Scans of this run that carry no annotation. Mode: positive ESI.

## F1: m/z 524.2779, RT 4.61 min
245.1146=100
425.2087=52
171.1484=51
455.2661=35
342.1799=31
217.1329=25
376.6830=21
472.2936=21
425.7101=20
120.0792=19
427.2715=17
199.1434=16
195.1120=15
246.1170=15
508.2412=15
486.2721=11
358.2115=10
426.2127=10
456.2692=9
209.0919=9
377.1859=9
126.0540=8

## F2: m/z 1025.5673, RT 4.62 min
827.4294=100
1025.5664=64
828.4323=44
781.4601=42
583.3232=32
782.4632=18
829.4349=11
584.3260=10
455.2643=10
653.4014=8
342.1803=8
373.1706=5
245.1138=5
783.4651=4
682.3920=4

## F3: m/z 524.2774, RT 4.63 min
245.1144=100
425.2084=57
171.1485=52
342.1799=39
455.2654=31
217.1326=29
376.6819=24
427.2698=21
425.7102=20
199.1432=16
508.2440=15
120.0796=14
195.1106=14
472.2929=14
358.2126=10
456.2679=10
486.2730=10
246.1163=9
426.2108=8
126.0524=8
182.0444=7
480.2550=7

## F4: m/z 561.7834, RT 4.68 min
230.1129=100
136.0745=47
235.1441=36
337.2220=36
217.1327=36
155.0805=28
183.1486=25
213.0866=19
365.2172=18
245.1285=17
252.1342=16
231.1154=12
263.1381=12
399.2003=8
240.1711=8
338.2242=7
137.0782=6
236.1475=6
218.1355=6
527.2982=5
133.0600=4
430.7180=4

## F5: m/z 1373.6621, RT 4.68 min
1373.6615=100
934.4158=61
440.2498=55
935.4180=32
229.1543=21
441.2532=13
916.4048=13
821.3320=11
534.2194=9
553.3339=9
212.1028=9
936.4214=9
1145.5138=8
917.4088=6
906.4221=6
647.3050=6
1146.5154=5
822.3345=4
1086.5458=4
755.3919=4
803.3203=3
619.2745=3

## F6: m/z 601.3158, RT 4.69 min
337.2234=100
331.1611=98
183.1480=77
365.2169=75
155.0809=66
136.0748=62
217.1315=61
332.1466=52
245.1282=48
212.1004=46
252.1342=44
235.1434=43
314.1366=41
263.1359=37
230.1117=33
213.0862=31
217.0799=30
234.1079=28
216.0992=21
399.2055=20
211.1432=17
296.1238=16

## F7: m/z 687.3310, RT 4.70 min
229.1534=100
217.0808=27
534.2171=21
212.1018=21
440.2483=15
230.1564=12
167.0804=12
288.1174=9
309.1445=8
189.0854=7
185.0909=7
647.3005=6
516.2077=6
535.2214=6
183.1475=5
184.1072=5
314.1464=5
171.0753=4

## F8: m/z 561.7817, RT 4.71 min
230.1146=100
136.0759=52
217.1349=43
235.1464=36
337.2247=35
365.2199=25
183.1505=24
155.0820=22
245.1292=20
213.0872=20
263.1407=17
231.1171=12
252.1370=11
399.2040=11
430.7199=10
338.2283=9
236.1488=7
133.0603=7
137.0793=7
527.2993=6
240.1695=6
366.2209=6

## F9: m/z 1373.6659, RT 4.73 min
1373.6582=100
440.2481=71
934.4129=68
935.4171=38
229.1537=29
916.4022=17
212.1018=16
441.2499=16
821.3264=16
553.3343=11
534.2154=11
936.4185=10
1145.5002=9
647.2994=8
906.4201=8
917.4089=8
755.3869=6
822.3353=5
1146.5148=5
619.2759=5
1086.5471=5
605.2545=4

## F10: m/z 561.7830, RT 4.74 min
230.1115=100
136.0741=54
235.1425=39
337.2218=36
217.1317=36
365.2161=32
155.0794=26
245.1253=25
183.1479=21
213.0851=17
252.1330=14
263.1375=12
338.2267=10
231.1106=9
399.1987=9
240.1705=7
430.7162=7
229.1529=7
120.0786=6
137.0771=6
212.1025=6
133.0592=6

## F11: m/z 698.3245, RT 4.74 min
229.1542=100
217.0815=33
212.1008=22
215.1389=18
534.2196=18
183.1460=17
230.1558=16
211.1458=14
245.1109=13
244.1279=12
184.1081=11
189.0868=11
167.0784=11
185.0920=10
440.2590=8
309.1405=8
288.1212=8
585.2992=7
270.1766=7
217.1322=7
284.1180=7
120.0781=7

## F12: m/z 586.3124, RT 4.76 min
301.1510=100
337.2247=74
183.1505=55
136.0747=53
365.2181=41
217.1357=40
284.1246=39
245.1283=38
235.1444=38
155.0811=31
252.1350=30
212.1042=29
263.1424=27
230.1139=25
197.1288=23
204.0986=21
229.1534=20
213.0848=18
302.1467=17
338.2277=17
187.0707=16
581.3418=13

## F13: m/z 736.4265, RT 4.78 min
213.1228=100
245.1275=89
360.1909=69
217.1323=62
523.2539=27
213.1579=26
263.1367=22
136.0746=18
261.1232=17
185.1649=15
246.1303=15
214.1241=15
229.1540=14
361.1928=13
408.1908=13
638.3489=11
620.3419=10
116.0696=10
473.2747=10
233.1299=10
200.1383=10
524.2581=9

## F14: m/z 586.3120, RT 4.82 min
301.1488=100
183.1474=95
337.2199=71
136.0735=59
229.1534=58
302.1300=58
245.1263=55
217.1321=54
211.1452=53
252.1377=48
155.0794=47
365.2193=46
284.1259=45
213.0856=44
235.1434=42
212.1019=39
120.0787=29
204.0968=28
399.2047=28
116.0706=27
263.1382=26
187.0705=23

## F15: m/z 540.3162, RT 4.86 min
229.1539=100
287.1420=57
215.1392=34
183.1487=21
195.1130=20
239.1379=18
110.0689=15
342.1811=14
217.1335=12
172.1120=11
211.1463=11
213.1211=10
115.0840=10
183.1108=10
226.1146=10
120.0768=9
229.1215=9
315.1374=9
126.0544=9
197.1307=9
156.1002=8
212.0995=8

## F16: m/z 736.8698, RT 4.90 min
213.1232=100
245.1277=33
217.1340=25
360.1911=24
183.1493=20
328.2253=20
212.1024=18
211.1433=16
217.0806=16
229.1586=13
263.1375=12
197.1277=12
523.2548=11
214.1237=10
213.1590=10
230.1129=9
116.0694=9
200.1413=9
361.1944=9
244.1284=9
185.1612=8
638.3419=8

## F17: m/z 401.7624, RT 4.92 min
251.1482=100
223.1550=61
110.0704=45
229.1528=27
166.0610=27
364.2347=23
234.1231=20
178.1343=18
252.1524=17
183.1483=16
261.1321=13
376.1972=13
233.1382=12
279.1458=12
211.1430=12
224.1578=10
365.2423=7
235.1275=7
348.2028=6
377.1985=5
154.1555=5
167.0647=5

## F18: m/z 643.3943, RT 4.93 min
244.1286=100
229.1545=49
226.1182=30
325.1864=28
147.0761=23
217.1335=22
245.1297=21
438.2689=17
634.3927=15
351.2024=11
197.1272=11
169.1332=11
387.2416=10
185.1648=10
183.1490=10
310.2082=9
227.1043=9
521.3086=9
268.1646=9
326.1873=8
440.2558=8
213.1593=8

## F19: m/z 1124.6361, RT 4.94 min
926.4990=100
1124.6364=85
781.4604=54
927.5017=53
583.3237=33
782.4631=25
928.5049=15
584.3266=11
472.2398=9
455.2643=9
344.1813=8
653.4011=8
342.1807=7
783.4653=5
682.3917=4

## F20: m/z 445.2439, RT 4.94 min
136.0746=100
229.1539=87
217.1327=66
245.1275=39
155.0806=38
235.1435=38
383.2274=28
286.1760=26
399.2014=20
127.0851=14
263.1381=12
230.1562=11
302.1489=10
218.1354=9
137.0768=9
120.0794=8
183.1485=7
400.2034=6
252.1350=6
246.1317=6
236.1467=5
371.2071=5

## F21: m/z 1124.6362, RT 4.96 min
926.4986=100
1124.6365=74
781.4600=57
927.5010=55
583.3233=37
782.4636=25
928.5042=15
584.3260=12
472.2394=9
455.2643=9
653.4011=9
344.1809=8
342.1809=7
783.4657=6
682.3923=5

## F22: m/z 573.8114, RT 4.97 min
474.7430=100
171.1482=100
455.2651=92
344.1815=90
227.1024=88
342.1801=72
199.1070=68
245.1276=54
472.2910=50
475.2462=47
217.1325=44
426.2173=40
199.1432=39
229.1177=37
427.2691=36
358.2113=28
120.0791=27
555.3300=25
456.2679=24
195.1122=24
486.2700=23
326.1702=21

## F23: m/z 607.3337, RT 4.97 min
230.1128=100
337.2233=29
183.1492=21
365.2166=18
155.0807=17
217.1327=17
245.1273=15
185.1632=13
213.0870=12
136.0755=12
213.1589=12
252.1330=10
231.1155=9
399.1997=8
338.2252=7
240.1687=6
261.1233=6
366.2196=6
594.3248=5
408.1874=5
133.0588=5
211.1429=5

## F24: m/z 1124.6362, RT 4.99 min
926.4981=100
1124.6344=89
781.4602=53
927.5007=51
583.3228=36
782.4629=24
928.5043=14
584.3261=12
455.2642=10
472.2386=9
344.1810=9
653.4004=8
342.1799=7
783.4650=5
682.3915=5

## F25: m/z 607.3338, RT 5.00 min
230.1125=100
337.2222=40
183.1475=27
213.1579=25
213.0864=25
185.1630=22
365.2179=21
229.1530=18
245.1267=18
217.1329=17
155.0806=17
136.0744=16
231.1149=14
252.1308=14
211.1421=11
133.0599=8
120.0795=8
240.1716=8
214.1631=8
366.2167=7
399.1995=7
338.2233=6

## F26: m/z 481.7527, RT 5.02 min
120.0791=100
227.1004=58
217.1312=40
199.1060=35
245.1262=34
223.1072=33
326.1690=30
471.2229=20
121.0822=14
298.1757=14
213.1244=13
228.1058=13
143.1146=12
246.1294=9
169.0943=8
103.0513=6
218.1342=6
136.0734=6
374.1667=6
224.1089=6
327.1740=6
472.2240=5

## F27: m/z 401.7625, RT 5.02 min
251.1498=100
364.2316=50
229.1530=41
110.0700=40
166.0595=36
223.1545=30
234.1213=28
376.1971=19
183.1480=18
233.1400=16
252.1516=16
261.1350=15
249.0953=15
221.1023=14
211.1469=13
178.1328=12
136.0731=11
138.0660=8
365.2349=7
224.1565=7
235.1306=7
346.2215=6

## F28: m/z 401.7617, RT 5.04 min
251.1499=100
229.1526=45
166.0614=43
234.1243=38
223.1537=38
364.2318=38
110.0699=35
249.0991=24
221.1019=22
252.1537=22
376.1985=22
211.1458=21
183.1480=20
279.1437=17
136.0739=17
233.1380=14
86.0947=13
178.1352=12
365.2315=12
261.1350=11
362.1826=10
377.1965=8

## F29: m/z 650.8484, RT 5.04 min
230.1124=100
201.1231=47
337.2242=37
183.1490=33
300.1902=31
229.1536=29
173.1266=26
365.2168=20
211.1436=16
244.1288=16
245.1279=15
213.0844=14
217.1310=13
155.0803=13
252.1343=13
594.3210=13
609.3391=12
231.1158=11
227.1004=10
133.0593=8
328.2230=7
263.1407=7

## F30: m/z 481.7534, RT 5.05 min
120.0797=100
227.1014=51
199.1061=39
217.1323=32
183.1507=30
245.1267=19
218.1327=15
229.1509=14
326.1677=13
471.2233=13
223.1090=12
251.1533=11
223.1528=10
211.1438=9
244.1275=8
130.0496=8
228.1080=7
129.0998=7
279.1496=7
171.1140=6
462.2933=6
178.1319=6

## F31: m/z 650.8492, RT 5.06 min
230.1144=100
201.1229=34
183.1481=31
173.1271=29
337.2180=28
300.1923=24
365.2179=22
211.1462=22
217.1317=20
213.0890=18
155.0791=18
594.3257=13
231.1152=12
229.1499=12
252.1343=11
244.1317=11
245.1220=10
328.2206=10
136.0748=9
609.3411=8
133.0582=7
284.1257=7

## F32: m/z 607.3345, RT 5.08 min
230.1130=100
229.1539=87
183.1491=68
365.2191=49
245.1286=44
217.1321=43
337.2201=41
213.0863=37
136.0724=36
155.0839=34
211.1454=27
235.1451=27
231.0951=25
252.1343=23
360.1940=22
329.1841=22
342.1837=21
226.1190=21
110.0694=20
195.1128=20
338.2231=19
583.3259=19

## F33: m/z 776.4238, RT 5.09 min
245.1140=100
583.3260=36
725.4197=22
230.1140=21
246.1177=16
296.1979=16
584.3316=13
707.4102=12
455.2667=12
331.1610=11
197.1279=10
726.4253=9
342.1820=9
428.2141=9
708.4119=9
397.2477=8
626.3571=7
472.2932=7
395.2657=7
496.3142=6
555.3342=6
355.1645=5

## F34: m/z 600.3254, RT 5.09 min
337.2233=100
329.1820=93
217.1339=88
212.1030=57
245.1285=55
183.1478=51
136.0738=48
365.2169=47
235.1429=47
155.0828=45
344.1788=38
232.1292=37
120.0798=35
312.1536=35
583.3214=34
171.1118=34
252.1320=29
342.1815=28
213.0865=28
143.1164=27
330.1831=25
455.2671=23

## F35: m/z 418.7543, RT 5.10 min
110.0696=100
251.1503=89
223.1535=87
120.0805=46
178.1332=38
211.1412=36
183.1487=24
224.1576=21
121.0821=17
129.1010=16
166.0828=15
285.1310=12
136.0724=11
229.1572=10
252.1363=10
348.1987=10
235.1291=9
296.2323=9
251.1965=8
308.2035=8
93.0363=7
183.1118=7

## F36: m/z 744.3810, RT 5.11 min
229.1553=100
183.1476=58
344.1813=56
245.1253=47
217.1313=47
211.1431=45
215.1360=36
199.1044=34
212.1002=30
244.1289=29
227.1016=28
473.2682=28
197.1305=27
226.1540=25
230.1155=25
742.4429=25
546.2708=24
217.0847=23
201.1237=23
218.1353=22
345.1889=22
268.1674=22

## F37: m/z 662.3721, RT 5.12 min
245.1125=100
583.3235=22
496.3125=19
397.2433=19
298.1749=15
455.2638=12
246.1162=10
342.1818=10
584.3230=7
497.3139=7
197.1255=7
199.1084=7
398.2495=6
297.1879=5
427.2680=5
472.2926=5
369.2476=5
296.1963=5
169.1332=5
120.0802=5
209.0926=5
355.1599=4

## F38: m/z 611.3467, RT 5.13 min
245.1125=100
197.1274=35
296.1963=27
583.3233=24
342.1814=19
455.2648=17
395.2627=13
169.1316=11
246.1167=11
427.2708=10
492.3179=10
217.1345=9
584.3290=7
120.0797=6
201.1227=6
456.2682=6
297.1999=6
355.1585=5
195.1121=5
472.2908=5
209.0925=5
173.1274=5

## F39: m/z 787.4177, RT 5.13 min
245.1129=100
230.1126=35
583.3224=26
331.1610=19
725.4172=18
197.1287=16
296.1984=16
229.1547=15
211.1446=11
246.1176=11
215.1386=10
707.4102=10
355.1595=9
455.2634=8
584.3290=8
395.2656=8
169.1329=8
626.3508=7
608.3400=7
119.0813=7
726.4207=6
209.0913=6

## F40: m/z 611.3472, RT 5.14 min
245.1129=100
197.1277=36
296.1948=28
342.1807=21
583.3223=20
455.2642=18
169.1322=16
395.2658=14
246.1172=12
217.1319=12
584.3240=10
427.2695=10
120.0798=8
492.3163=8
355.1613=7
201.1219=7
195.1116=7
472.2895=7
343.1828=6
227.1015=5
212.1041=5
297.1992=5

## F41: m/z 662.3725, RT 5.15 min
245.1126=100
583.3252=23
397.2438=20
496.3112=19
298.1760=15
246.1149=12
197.1274=12
342.1815=11
455.2666=10
229.1539=10
296.1991=8
199.1069=8
584.3292=7
497.3150=6
472.2923=6
169.1334=6
427.2701=6
355.1600=6
398.2469=5
369.2467=5
242.1511=5
209.0911=5

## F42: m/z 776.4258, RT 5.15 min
245.1132=100
428.2139=50
583.3226=31
230.1131=19
725.4207=18
331.1606=16
246.1169=15
296.1945=14
429.2141=14
342.1798=12
707.4067=11
197.1270=11
584.3259=10
774.4107=9
395.2638=9
726.4198=8
455.2656=8
229.1541=8
608.3393=7
347.1772=7
355.1595=7
215.1393=6

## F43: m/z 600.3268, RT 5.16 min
329.1799=100
217.1326=86
245.1150=85
337.2238=84
263.1398=63
229.1524=63
365.2201=58
183.1475=51
266.1466=47
235.1431=42
212.1004=40
155.0779=39
342.1766=38
583.3212=33
197.1268=33
199.1093=32
252.1315=32
455.2642=30
512.2888=29
344.1822=28
330.1753=28
227.1000=27

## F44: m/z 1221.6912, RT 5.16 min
1221.6865=100
827.4308=69
828.4316=26
583.3237=26
977.5875=17
978.5927=12
781.4683=11
1025.5698=11
296.2001=10
584.3242=7
926.5037=7
395.2658=7
850.5259=7
829.4410=7
927.4941=6
849.5231=6
342.1834=5
492.3181=5
455.2676=5
197.1278=5
367.2713=4
297.1951=4

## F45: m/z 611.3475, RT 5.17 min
245.1133=100
197.1270=37
296.1968=29
169.1315=21
342.1796=20
583.3275=19
455.2617=16
201.1224=14
217.1325=13
120.0794=13
427.2720=12
395.2650=12
246.1163=12
227.1035=11
212.1027=10
492.3166=9
472.2938=9
171.1497=9
211.1418=8
199.1085=8
229.1522=7
116.0715=7

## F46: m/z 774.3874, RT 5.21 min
428.2134=100
429.2173=21
331.1595=13
245.1137=13
347.1783=11
774.3854=10
172.1151=10
473.2756=10
319.1830=8
474.2777=8
229.1531=6
226.1193=5
323.1725=5

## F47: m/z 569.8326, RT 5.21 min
245.1142=100
455.2668=62
342.1809=37
358.1996=32
213.1596=32
185.1632=32
227.0993=24
472.2905=23
244.1293=23
211.1419=21
195.1119=21
217.1336=19
427.2709=19
120.0785=18
486.2700=18
199.1082=17
136.0747=17
456.2702=15
246.1181=14
171.1481=13
229.1540=11
199.1416=11

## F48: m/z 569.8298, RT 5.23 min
245.1144=100
455.2653=47
342.1826=44
227.1020=42
217.1337=39
185.1634=36
120.0789=35
358.2016=28
199.1066=21
195.1127=21
472.2941=21
427.2699=19
213.1592=18
209.0904=17
171.1494=15
246.1293=14
555.3317=13
343.1837=12
486.2699=12
456.2666=12
183.1480=10
359.2055=10

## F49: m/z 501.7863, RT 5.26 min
229.1548=100
136.0740=42
217.1337=41
185.1637=37
245.1263=33
286.1754=29
383.2289=27
211.1455=25
183.1488=21
155.0800=20
261.1245=16
230.1564=16
213.1566=15
110.0693=14
233.1278=14
120.0773=13
218.1356=13
399.2004=12
251.1492=10
223.1535=10
127.0837=10
408.1910=9

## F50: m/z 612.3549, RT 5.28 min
199.1437=100
171.1485=78
583.3228=74
344.1804=72
227.1020=65
199.1072=51
342.1800=49
455.2646=47
245.1272=42
229.1176=28
584.3272=25
472.2917=24
217.1327=22
427.2697=22
120.0790=20
358.2116=19
555.3290=17
486.2703=16
197.1272=15
195.1125=15
345.1829=13
456.2670=13

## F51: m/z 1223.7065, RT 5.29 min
1223.7062=100
926.4989=84
880.5284=57
927.5034=41
583.3228=40
881.5314=30
752.4707=18
584.3265=15
455.2641=12
472.2396=12
342.1808=11
928.5058=11
1025.5665=10
344.1830=9
882.5361=8
682.3949=8
753.4721=8
781.4684=6
1026.5629=6
639.3919=5
454.2292=5
395.2675=4

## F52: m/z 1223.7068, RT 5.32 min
1223.7040=100
926.4976=77
880.5317=49
927.4991=46
583.3250=36
881.5352=26
752.4702=18
455.2633=16
584.3298=14
342.1812=13
928.5021=13
1025.5696=11
472.2415=11
639.3810=8
1026.5741=8
882.5399=7
427.2742=7
344.1837=7
753.4683=7
555.3305=7
682.3953=6
781.4604=6

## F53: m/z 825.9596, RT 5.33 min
344.1801=100
583.3235=41
227.1020=41
725.4152=39
230.1133=36
296.1961=25
707.4061=24
199.1076=21
331.1604=21
726.4185=19
455.2645=17
584.3263=17
197.1265=16
626.3519=15
229.1176=14
345.1847=14
395.2657=14
342.1819=12
608.3367=11
229.1538=10
397.2411=10
496.3122=9

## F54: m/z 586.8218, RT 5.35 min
583.3197=100
120.0781=57
342.1805=51
245.1258=48
455.2641=47
199.1062=44
217.1319=43
227.1024=37
392.1836=35
166.0850=35
171.1479=31
584.3221=27
277.1191=25
472.2894=25
211.1430=24
231.1191=23
155.0817=22
229.1529=22
456.2666=21
226.1190=19
230.1119=19
427.2683=17

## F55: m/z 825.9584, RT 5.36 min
344.1807=100
583.3234=46
725.4175=41
227.1023=37
230.1128=30
296.1963=23
199.1074=20
707.4060=20
345.1842=19
331.1616=17
584.3266=16
726.4206=15
626.3513=15
197.1274=15
229.1171=15
395.2638=14
455.2632=14
342.1803=11
708.4075=10
608.3406=10
496.3128=9
397.2431=8

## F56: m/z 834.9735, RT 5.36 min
344.1805=100
230.1131=44
725.4208=43
583.3233=39
227.1018=39
296.1957=29
331.1612=28
707.4102=23
345.1821=23
626.3532=20
199.1066=17
197.1276=17
229.1183=16
584.3267=16
726.4180=15
455.2636=13
395.2642=13
708.4086=11
247.1289=9
397.2479=9
496.3142=9
608.3403=8

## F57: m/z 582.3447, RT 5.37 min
244.1286=100
147.0760=34
310.2136=21
183.1495=20
211.1441=20
245.1292=18
217.1331=16
227.1023=15
155.0805=13
226.1182=9
130.0503=8
229.1535=8
360.1931=8
127.0867=7
302.1492=7
169.1323=6
399.2003=6
284.1352=5
498.2665=5
423.2987=5
512.2822=4
274.1535=4

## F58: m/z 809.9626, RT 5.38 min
360.1913=100
263.1389=39
361.1924=25
638.3491=8
264.1430=8
200.1391=7
229.1527=5
459.2595=4

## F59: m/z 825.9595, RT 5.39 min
344.1806=100
583.3223=50
725.4199=40
227.1019=38
230.1138=31
296.1967=29
707.4077=24
199.1073=23
584.3271=21
331.1622=20
455.2623=17
626.3480=17
726.4221=15
197.1274=15
229.1180=15
395.2650=15
345.1850=14
708.4029=12
496.3131=12
342.1814=11
608.3401=9
247.1287=9

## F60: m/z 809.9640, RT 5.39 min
360.1903=100
263.1382=40
361.1939=23
200.1384=8
638.3497=6
264.1410=6

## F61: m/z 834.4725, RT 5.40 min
344.1798=100
230.1127=45
725.4177=42
583.3222=41
227.1010=30
244.1268=24
331.1599=23
707.4048=21
345.1833=21
296.1984=21
584.3275=20
626.3566=19
455.2618=18
245.1194=18
726.4217=17
229.1514=17
197.1301=16
199.1057=16
395.2628=15
608.3417=12
397.2476=11
708.4056=11

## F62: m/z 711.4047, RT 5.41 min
344.1805=100
227.1029=58
199.1070=45
583.3232=40
397.2439=36
496.3118=31
298.1765=28
229.1178=23
455.2661=21
345.1843=19
342.1809=16
584.3254=14
247.1286=11
296.1965=10
326.1721=10
245.1276=9
472.2909=9
497.3139=9
197.1284=9
427.2705=9
169.1330=8
398.2462=8

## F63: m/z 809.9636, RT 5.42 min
360.1911=100
263.1382=36
361.1946=23
638.3517=8
264.1432=6
200.1389=5
537.3038=5

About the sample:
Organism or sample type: Staphylococcus aureus
Instrument: impact
Study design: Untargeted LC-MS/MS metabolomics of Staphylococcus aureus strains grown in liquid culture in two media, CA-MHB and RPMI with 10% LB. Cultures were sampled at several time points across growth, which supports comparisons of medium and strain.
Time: 3.5 h
Method: positive polarity, MS2
Strain: LAC
Medium: CA-MHB
Dataset: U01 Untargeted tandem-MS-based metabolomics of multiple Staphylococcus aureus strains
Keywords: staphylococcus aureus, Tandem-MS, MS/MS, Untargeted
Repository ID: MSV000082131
